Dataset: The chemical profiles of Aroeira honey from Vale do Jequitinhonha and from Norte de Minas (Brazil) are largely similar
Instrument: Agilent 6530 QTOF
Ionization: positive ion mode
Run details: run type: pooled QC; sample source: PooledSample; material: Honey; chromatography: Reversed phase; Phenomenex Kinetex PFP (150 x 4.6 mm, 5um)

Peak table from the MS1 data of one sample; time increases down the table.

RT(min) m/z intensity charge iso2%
6.09 158.060 1.2e3 - -
6.10 511.193 2.5e3 - -
6.10 105.034 1.6e3 - -
6.10 154.975 1.1e3 - -
6.10 127.074 1.0e3 - -
6.11 109.945 1.6e3 - -
6.12 122.097 3.0e3 - -
6.12 234.909 1.2e3 - -
6.12 132.004 1.1e3 - -
6.13 122.968 1.9e3 - -
6.13 149.060 1.5e3 - -
6.13 365.104 1.5e3 - -
6.13 308.113 1.4e3 - -
6.13 129.102 1.3e3 - -
6.13 109.101 1.1e3 - -
6.13 320.113 1.0e3 - -
6.15 309.123 1.2e3 - -
6.16 136.061 2.2e3 - -
6.16 111.045 1.3e3 - -
6.17 180.102 2.0e3 - -
6.17 152.980 1.4e3 - -
6.17 176.094 1.3e3 - -
6.17 490.192 3.1e3 1 -
6.17 282.119 1.9e3 - -
6.17 316.996 1.2e3 - -
6.18 311.074 4.7e3 1 -
6.18 382.148 2.0e3 - -
6.18 273.182 1.1e3 - -
6.18 179.073 1.1e3 - -
6.19 313.089 3.0e3 - -
6.19 324.145 1.3e3 - -
6.19 170.997 1.3e3 - -
6.19 437.160 1.2e3 - -
6.19 108.080 1.2e3 - -
6.19 150.078 1.1e3 - -
6.20 217.105 1.2e3 - -
6.20 347.124 1.0e3 - -
6.21 365.133 2.5e3 - -
6.21 150.112 1.7e3 - -
6.21 110.072 1.4e3 - -
6.23 173.071 3.3e3 - -
6.23 265.021 1.5e3 - -
6.23 129.104 1.2e3 - -
6.24 127.040 1.5e3 - -
6.25 351.121 3.6e3 - -
6.25 412.218 2.8e3 - -
6.25 241.942 2.8e3 - -
6.26 246.113 3.6e3 - -
6.26 194.117 3.2e3 - -
6.26 274.106 2.3e3 - -
6.26 174.091 1.4e3 - -
6.26 208.098 1.1e3 - -
6.27 220.097 2.4e3 - -
6.27 121.028 2.3e3 - -
6.27 244.096 1.8e3 - -
6.27 232.096 1.7e3 - -
6.27 208.095 1.2e3 - -
6.27 247.115 1.1e3 - -
6.28 149.062 1.4e3 - -
6.28 119.049 1.7e3 - -
6.28 136.076 1.5e3 - -
6.28 109.944 1.4e3 - -
6.28 102.945 1.3e3 - -
6.29 132.081 4.2e3 - -
6.29 166.087 2.0e3 - -
6.29 143.072 1.7e3 - -
6.29 159.069 1.5e3 - -
6.29 107.049 1.4e3 - -
6.29 333.105 1.2e3 - -
6.29 391.282 1.1e3 - -
6.30 324.144 1.7e3 - -
6.30 131.071 1.4e3 - -
6.30 110.955 1.2e3 - -
6.30 142.065 1.0e3 - -
6.31 330.145 1.2e3 - -
6.32 323.123 1.8e3 - -
6.32 115.055 1.2e3 - -
6.33 112.999 1.2e3 - -
6.33 142.947 1.2e3 - -
6.33 501.159 1.1e3 - -
6.34 339.156 1.5e3 - -
6.37 154.978 1.2e3 - -
6.38 196.131 1.4e3 - -
6.40 207.033 1.2e3 - -
6.41 175.919 1.6e3 - -
6.42 128.951 1.9e3 - -
6.42 137.965 1.3e3 - -
6.43 150.113 1.5e3 - -
6.44 110.073 1.4e3 - -
6.44 127.038 1.4e3 - -
6.44 167.033 1.1e3 - -
6.44 140.956 1.8e3 - -
6.44 158.059 1.1e3 - -
6.46 162.130 2.0e3 - -
6.46 391.282 1.1e3 - -
6.47 233.137 1.4e3 - -
6.48 241.944 2.5e3 - -
6.48 136.073 1.2e3 - -
6.48 135.044 1.0e3 - -
6.49 404.151 1.2e3 - -
